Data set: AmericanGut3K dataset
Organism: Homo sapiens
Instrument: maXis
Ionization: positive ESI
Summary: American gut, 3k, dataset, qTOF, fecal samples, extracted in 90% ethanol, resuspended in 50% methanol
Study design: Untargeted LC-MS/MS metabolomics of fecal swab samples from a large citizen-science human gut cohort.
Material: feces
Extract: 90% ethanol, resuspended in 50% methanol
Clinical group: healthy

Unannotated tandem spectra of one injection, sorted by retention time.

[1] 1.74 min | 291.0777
strong (>30%): 289.0910 291.0779
medium (5-30%): 146.9937 159.0307 162.0211 164.0757 171.0144 188.0777 195.0580 197.0597 207.0614 221.0731 222.9570 226.0461 231.0860 232.0821 243.1490 244.0370 249.0394 251.0791 267.0809 282.0461

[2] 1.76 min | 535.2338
strong (>30%): 297.0896
medium (5-30%): 261.1302 298.0942 299.1000
weak (<5%): 205.0242 250.9806 260.9648 262.1337 263.1013 281.0476 284.1170 297.2287 297.8610 309.0395 326.9045 379.1250 379.3090 416.8865 487.0056 505.9414 513.0177 535.2385

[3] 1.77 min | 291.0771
strong (>30%): 289.0910 291.0813
medium (5-30%): 115.0052 159.0289 161.1008 169.0353 177.0432 195.0530 196.9369 203.0567 207.0562 221.0622 228.1601 231.0823 245.1220 250.0611 255.1253 265.0898 289.0187
weak (<5%): 206.1165 226.1088 232.9375

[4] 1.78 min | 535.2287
strong (>30%): 297.0916
medium (5-30%): 261.1301 298.0928
weak (<5%): 148.1119 153.0544 287.0816 297.0102 299.0944 305.9807 343.2258 345.1023 355.9272 397.9878 399.0017 453.9354 498.3712 511.2130 533.2596 535.2289

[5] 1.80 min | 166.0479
strong (>30%): 146.0402 155.0457
medium (5-30%): 84.9597 95.0503 110.0972 120.0790 135.0479 143.9981 145.9307 150.0174 162.0083 163.0267 166.0478

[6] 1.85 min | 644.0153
strong (>30%): 225.0387 261.1280 286.9334 291.0739 300.1465 300.9327 343.0714 357.1288 378.0700 390.1098 401.0098 403.1657 458.0077 474.5650 476.9769 505.1292 518.0090 593.4906 602.0318 627.7916 635.8959 641.0079

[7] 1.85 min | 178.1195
strong (>30%): 178.1227
medium (5-30%): 108.0357 119.0478 150.9451 158.9609

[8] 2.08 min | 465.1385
strong (>30%): 465.1329
medium (5-30%): 152.0124 165.0701 172.0874 176.0338 181.0176 222.0566 258.9493 259.1144 281.1463 282.0912 283.1186 286.0870 299.0276 305.1690 314.0992 345.0660 420.2482 428.1968 429.0565 444.1972 462.2056

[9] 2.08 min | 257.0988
strong (>30%): 257.0970
medium (5-30%): 126.0911 131.0846 133.0507 181.0553 182.0876 184.1058 193.0999 204.9363 211.1078 213.1276 234.8885 243.0950

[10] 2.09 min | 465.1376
strong (>30%): 465.1395
medium (5-30%): 124.1200 179.0745 182.1049 192.1192 204.0666 212.1115 243.0648 280.0960 286.1058 287.1460 293.1370 301.1422 329.0589 346.1028 427.1480
weak (<5%): 240.0973 283.1122 283.1578 340.0504 381.1519 398.1153

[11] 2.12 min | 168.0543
strong (>30%): 168.0549
medium (5-30%): 84.9611 126.0434 139.0512 148.0596
weak (<5%): 93.0230 102.9708 104.0303 116.0006 117.0361 122.0390 128.0427 133.0333 135.0452 140.0561 142.0371 143.9948 150.9895 151.0316 155.0470 156.9913 163.0299

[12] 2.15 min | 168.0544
strong (>30%): 168.0541
medium (5-30%): 126.0437 139.0512 148.0583 163.0264
weak (<5%): 84.9588 113.0353 117.0398 119.0000 127.0484 132.9796 133.0138 133.0296 135.0487 137.0079 143.9983 145.0149 146.0431 146.8136 151.0276 153.0491 155.0484

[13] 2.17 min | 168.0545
strong (>30%): 168.0542
medium (5-30%): 126.0428 139.0520 148.0567
weak (<5%): 74.9747 84.9610 91.1054 104.0317 108.0361 113.0329 114.0393 114.9685 133.0164 133.0336 139.1738 140.0527 140.9943 142.0407 150.9924 155.0473 162.0902 163.0311

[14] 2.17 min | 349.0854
strong (>30%): 349.0829
medium (5-30%): 126.0404 131.0520 151.1014 159.0328 177.0443 195.0595 203.0585 210.0097 221.0691 232.1630 235.0639 239.0735 247.0843 253.1456 291.0761 293.0664 302.1645 331.2053 333.1104 347.1895
weak (<5%): 179.9713

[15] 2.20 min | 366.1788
strong (>30%): 212.9722 255.0651 255.1390 256.1453 272.9897 273.1472 319.1678 320.1530 347.1641 366.1828
medium (5-30%): 136.0375 163.1239 172.1003 201.0649 209.0941 251.0590 284.1212 286.1190 295.1066 321.0912 342.1646 364.1688

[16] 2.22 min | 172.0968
strong (>30%): 126.0906 172.0949
medium (5-30%): 130.0124 131.9307 132.0024 150.0110 151.0124 154.1206
weak (<5%): 125.9858 156.0994

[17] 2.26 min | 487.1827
strong (>30%): 393.2108 487.1843
medium (5-30%): 118.0871 136.0514 153.0904 158.1237 174.1040 189.1092 214.0717 230.1477 287.0692 293.9004 320.1465 324.1421 349.1808 373.8350 394.2135 403.2542 409.1804 413.1397 423.2178 434.3989

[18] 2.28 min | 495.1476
strong (>30%): 495.1483
medium (5-30%): 375.1958 493.1608
weak (<5%): 133.0550 134.0654 181.0826 195.0567 232.0712 238.0427 283.0734 290.0465 299.9285 312.0511 331.2026 338.0842 338.9330 375.0732 384.1915 388.7438 418.1328 492.3104 493.5071

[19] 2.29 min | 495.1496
strong (>30%): 495.1463
medium (5-30%): 123.0822 123.9594 128.0693 136.0800 154.0859 163.1145 166.1240 182.0811 183.0616 276.8249 293.1606 303.0126 333.1840 337.0555 375.1981 386.9882 463.1767 467.1645 493.1430 493.1893 493.2672

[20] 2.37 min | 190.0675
strong (>30%): 161.0637 190.0674
medium (5-30%): 126.0438 139.0544 148.0557
weak (<5%): 87.0491 102.0101 103.0395 128.0403 135.0478 136.9463 142.0345 144.0445 145.0194 147.1138 152.0608 155.0397 163.0280 168.0558 171.1240 183.9493 187.0745

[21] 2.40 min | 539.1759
strong (>30%): 539.1741
medium (5-30%): 140.0696 213.9327 239.1063 279.0006 347.0775 361.0056 419.2181 437.2333 438.2308 526.2575 537.1519 537.2030 537.2685
weak (<5%): 167.1109 177.1296 186.0902 247.1305 346.9841 391.1856 509.2080 519.2151

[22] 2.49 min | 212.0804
strong (>30%): 212.0802
medium (5-30%): 139.0508 161.0645 183.0774 207.0539
weak (<5%): 126.0426 129.0895 133.0994 135.0512 145.0155 146.0447 148.0566 151.1125 152.0591 155.0466 163.0235 168.0584 174.0735 177.0458 181.0166 189.0413 190.0680

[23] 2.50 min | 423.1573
strong (>30%): 421.1676 423.1560
medium (5-30%): 363.1627
weak (<5%): 207.0520 305.1558 364.1667

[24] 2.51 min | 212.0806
strong (>30%): 212.0807
medium (5-30%): 139.0520 148.0578 161.0638 163.0266 168.0526 183.0789
weak (<5%): 117.0369 124.0565 126.0409 133.0962 145.0157 151.1114 151.8417 159.0473 170.9708 174.0720 175.1148 183.0332 193.1169 195.1195 207.0549

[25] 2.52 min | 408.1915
strong (>30%): 349.1832 408.1917
medium (5-30%): 350.1865
weak (<5%): 351.1880

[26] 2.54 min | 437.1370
strong (>30%): 437.1365
medium (5-30%): 247.0951 251.0776 379.1301 435.2205
weak (<5%): 145.0139 163.0302 176.0538 181.0899 189.0549 199.1042 207.0467 219.0709 221.0692 226.1235 233.0630 256.1173 317.9940 350.1899 352.2204 386.8997 393.2084

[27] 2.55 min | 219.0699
strong (>30%): 219.0701
medium (5-30%): 79.0192 111.0151 118.0444 134.9740 139.0535 139.1502 146.0408 152.0545 155.0494 161.0732 168.0518 170.0543 190.0673 191.9205 205.0126
weak (<5%): 145.1064 197.9333

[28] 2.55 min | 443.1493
strong (>30%): 443.1523
medium (5-30%): 87.0431 133.0827 137.1332 147.0616 156.0775 163.0945 177.1300 180.1013 196.9162 199.0512 199.1531 249.0941 252.0647 316.1631 359.2066 385.1444 386.1448 395.2213 411.2274 429.2301 441.2383

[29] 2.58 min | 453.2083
strong (>30%): 451.2140 453.2090
medium (5-30%): 393.2093
weak (<5%): 132.9805 167.1047 169.0296 175.0649 251.1376 264.9127 272.1262 295.0146 334.2021 347.1585 352.0605 363.1559 372.0681 389.0625 389.3143 414.3337 420.1390 440.1475 448.3590

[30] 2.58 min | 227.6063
strong (>30%): 161.0648 183.0795 205.0904 207.0524
medium (5-30%): 139.0513 145.0155 163.0267 174.0723 181.0382 189.0479 205.0406 206.0931 225.0638
weak (<5%): 82.9807 124.9944 150.0989 155.0320 159.8646 196.0911 204.0943 208.0986 225.8876

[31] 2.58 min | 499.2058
strong (>30%): 453.1998 497.2551
medium (5-30%): 88.1147 207.0566 233.0721 234.0740 251.0767 277.0953 400.1205 409.1764 437.2389 438.2369 454.2062 479.2444
weak (<5%): 136.0752 159.1129 181.0660 278.0921 380.8381 411.1827 453.0801 480.1987

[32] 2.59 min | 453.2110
strong (>30%): 451.2154
medium (5-30%): 393.2094 453.2166
weak (<5%): 394.2127

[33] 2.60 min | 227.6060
strong (>30%): 163.0273 183.0768 205.0891 207.0532
medium (5-30%): 89.0617 104.0650 121.1004 123.0226 129.0513 135.0284 138.0454 139.0523 145.0163 152.0585 161.0653 163.1131 167.0724 181.0402 185.0227 189.0426 204.0499 211.1249

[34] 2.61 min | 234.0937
strong (>30%): 161.0646 183.0780 234.0934
medium (5-30%): 126.0434 139.0527 148.0572 174.0729 205.0900 207.0535
weak (<5%): 133.0165 146.0382 152.0565 155.0428 159.0474 163.0289 168.0533 181.0372 181.0652 189.0461 196.0859 212.0830 221.0725

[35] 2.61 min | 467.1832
strong (>30%): 465.1947 467.1859
medium (5-30%): 407.1887
weak (<5%): 145.0204 181.0392 189.0444 195.0509 207.0544 233.0674 251.0798 265.0969 277.1016 291.1094 349.1822 365.1475 408.1912 409.1752

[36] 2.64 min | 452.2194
strong (>30%): 393.2092 452.2179
medium (5-30%): 394.2129

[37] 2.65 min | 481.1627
strong (>30%): 481.1638
medium (5-30%): 423.1484 479.2475
weak (<5%): 87.0447 145.0151 163.0283 189.0448 225.0581 238.1488 239.0689 251.0812 265.1005 277.0890 291.1139 299.0275 379.1689 393.2053 424.1597 425.1503 467.2269 472.1007 479.1726

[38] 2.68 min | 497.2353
strong (>30%): 495.2962 497.2368
medium (5-30%): 495.2396
weak (<5%): 84.0844 112.1145 113.1017 151.1048 155.1218 225.0906 253.0898 261.1279 266.1025 369.1797 407.1876 421.2101 452.2493 453.2563 466.2721 478.2700 478.3056 479.3224 494.2238

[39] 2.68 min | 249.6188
strong (>30%): 161.0659 207.0534 227.1036
medium (5-30%): 89.0625 119.0480 139.0522 145.0184 148.0518 151.1721 155.1192 163.0270 181.0406 183.0785 188.7816 189.0422 196.0870 205.0354 205.0895 225.0631 225.0919 228.1030 233.0723

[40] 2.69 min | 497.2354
strong (>30%): 495.2411
medium (5-30%): 437.2362 497.2401
weak (<5%): 438.2391

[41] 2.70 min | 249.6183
strong (>30%): 163.0282 189.0431 207.0556 225.0923 227.1044
medium (5-30%): 89.0606 112.0940 113.0707 145.0177 153.0742 161.0655 181.0388 183.0793 205.0926 208.0536 218.1073 225.0643 227.0621 229.2019 233.0647 234.0799
weak (<5%): 232.0588

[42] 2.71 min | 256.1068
strong (>30%): 256.1067
medium (5-30%): 145.0177 146.0387 155.0509 161.0644 168.0543 174.0723 183.0766 196.0858 205.0889 227.1041 233.0698
weak (<5%): 139.0520 152.0584 159.0487 163.0274 181.0679 189.0460 195.0564 207.0514 225.0889 251.0776

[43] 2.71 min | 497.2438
strong (>30%): 495.2412
medium (5-30%): 437.2358 497.2444
weak (<5%): 438.2390

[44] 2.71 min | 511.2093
strong (>30%): 511.2105
medium (5-30%): 207.0523 233.0654 251.0785 509.2200
weak (<5%): 105.0451 163.0279 167.0261 181.0382 189.0426 208.0601 221.0712 265.0956 277.0957 291.1109 303.1047 365.1398 409.1784 451.2156 452.2227 453.2012 454.2045

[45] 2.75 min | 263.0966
strong (>30%): 168.0540 263.0962
medium (5-30%): 139.0524 146.0410 155.0471 159.0494 161.0645 163.0261 181.0616 190.0671 203.0768 212.0787 225.0877 234.0959 240.0884 251.0827
weak (<5%): 126.0415 133.0167 142.0378 177.0506 183.0769 235.1064

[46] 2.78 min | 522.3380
strong (>30%): 89.0599 133.0857 503.3063 520.3331
medium (5-30%): 177.1115 221.1373 504.3094 505.3109 522.3384
weak (<5%): 87.0443 90.0633 134.0894 265.1633 309.1885 459.2812

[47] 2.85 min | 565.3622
strong (>30%): 89.0597 133.0857 547.3324 565.3626
medium (5-30%): 177.1120 221.1384 548.3357 549.3386
weak (<5%): 87.0439 131.0698 134.0886 175.0962 265.1642 309.1899 353.2169 503.3068

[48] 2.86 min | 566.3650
strong (>30%): 547.3320 564.3589
medium (5-30%): 89.0598 133.0856 177.1117 221.1379 548.3356 566.3659
weak (<5%): 87.0444 265.1639 309.1903 549.3389

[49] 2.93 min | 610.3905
strong (>30%): 591.3588 608.3857
medium (5-30%): 89.0599 133.0856 177.1119 592.3624 610.3909
weak (<5%): 87.0442 221.1380 265.1643 593.3649

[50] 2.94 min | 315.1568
strong (>30%): 315.1562
medium (5-30%): 89.0594 189.0434 207.0545 251.0807 277.0951 293.1454
weak (<5%): 80.0546 133.0848 144.0749 145.0179 163.0284 174.0727 175.0981 177.1131 183.0802 196.0906 227.1039 233.0701 240.1146 296.1866 307.1740

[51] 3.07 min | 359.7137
strong (>30%): 89.0599 133.0867 144.0771 166.0901 188.1033
medium (5-30%): 90.0634 134.0903 175.0972 177.1111 207.0533 210.1176 218.0994 221.1408 232.1306 233.0690 251.0806 254.1425 277.0945 337.1709 340.7131 351.2004 351.7055

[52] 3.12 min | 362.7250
strong (>30%): 89.0598 133.0855 177.1115
medium (5-30%): 80.0547 87.0452 102.0677 124.0806 146.0937 155.0992 164.1046 199.1252 221.1373 265.1684
weak (<5%): 90.0649 103.0387 111.0741 120.0780 131.0694 168.1077 178.1140 243.1507 327.1988

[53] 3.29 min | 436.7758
strong (>30%): 89.0595 133.0855 177.1111 221.1382
medium (5-30%): 102.0683 103.0379 124.0805 131.0690 134.0905 146.0935 155.0969 166.0925 188.1054 199.1252 222.1414 243.1534 265.1608 428.2633 435.2205
weak (<5%): 111.0704 175.0948 283.1756

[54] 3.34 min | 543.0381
strong (>30%): 266.0117 355.9704 356.9771 357.9680 543.0376
medium (5-30%): 191.9499 265.0038 267.0109 268.0084 275.0016 276.0047 293.9873 295.9850 311.9982 313.9949 327.9777 358.9752
weak (<5%): 178.0307 184.0599 310.9925 312.9981 329.9740

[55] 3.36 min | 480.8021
strong (>30%): 89.0596 133.0854 177.1123
medium (5-30%): 102.0670 134.0891 155.0983 168.1068 188.1031 199.1250 221.1390 243.1526 265.1636 472.2880 472.7945 479.2456 480.8006
weak (<5%): 107.0722 124.0820 144.0753 146.0940 175.0979 459.2834

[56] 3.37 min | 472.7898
strong (>30%): 89.0603 133.0855 177.1114
medium (5-30%): 80.0546 87.0423 90.0633 102.0681 103.0378 124.0782 134.0908 146.0934 155.0988 168.1073 199.1230 221.1380 243.1517 265.1650 447.1013 448.0960 465.7769
weak (<5%): 111.0754 117.0883

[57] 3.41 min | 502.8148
strong (>30%): 89.0600 133.0854 177.1125 221.1388
medium (5-30%): 87.0449 90.0619 102.0668 134.0909 144.0772 146.0930 155.0985 166.0887 188.1020 199.1252 243.1489 254.1423 265.1684 309.1924 353.2181 494.2979 501.2621 502.8183

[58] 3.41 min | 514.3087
strong (>30%): 89.0599 133.0851 177.1117 503.3209 505.2919
medium (5-30%): 87.0451 102.0682 124.0819 166.0888 188.1031 210.1150 221.1394 232.1350 243.1527 254.1428 265.1640 276.1548 494.2996 494.8010 502.8155 503.8127 505.7974

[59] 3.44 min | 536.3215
strong (>30%): 89.0600 133.0855 177.1113 527.3062
medium (5-30%): 144.0777 155.1015 166.0901 188.1040 199.1248 210.1151 221.1397 232.1292 243.1545 276.1560 298.1674 516.3125 524.8274 525.3354 527.8077 528.3098 533.3419 536.3170

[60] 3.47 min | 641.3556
strong (>30%): 321.1812
medium (5-30%): 126.0889 150.0893 168.1028 178.0882 196.0973 245.1331 293.1846 303.1684 322.1855 641.3541
weak (<5%): 127.0981 133.0993 136.0729 223.0763 261.1619 275.0937 321.1380 343.1681 638.3661 639.2640 639.3290

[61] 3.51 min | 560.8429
strong (>30%): 89.0593 133.0854 177.1113
medium (5-30%): 87.0450 102.0676 103.0402 124.0808 146.0932 155.0979 178.1153 188.1051 199.1260 210.1176 221.1375 232.1238 243.1530 265.1653 549.3175 553.8307 554.3337 557.8340 558.3409

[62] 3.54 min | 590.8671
strong (>30%): 89.0595 133.0854 177.1122 221.1363 589.3153
medium (5-30%): 80.0546 87.0450 102.0676 124.0803 134.0884 155.1019 175.0905 188.1037 199.1253 230.1534 239.1483 243.1517 265.1609 309.1939 560.8495 582.3541 590.8682

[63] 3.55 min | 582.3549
strong (>30%): 89.0606 133.0855 155.1014 177.1130 199.1257 221.1382
medium (5-30%): 87.0441 102.0686 103.0403 117.0920 124.0807 134.0894 146.0948 178.1113 243.1490 254.1458 265.1656 571.3287 575.8407 576.8488 579.8398 580.3422
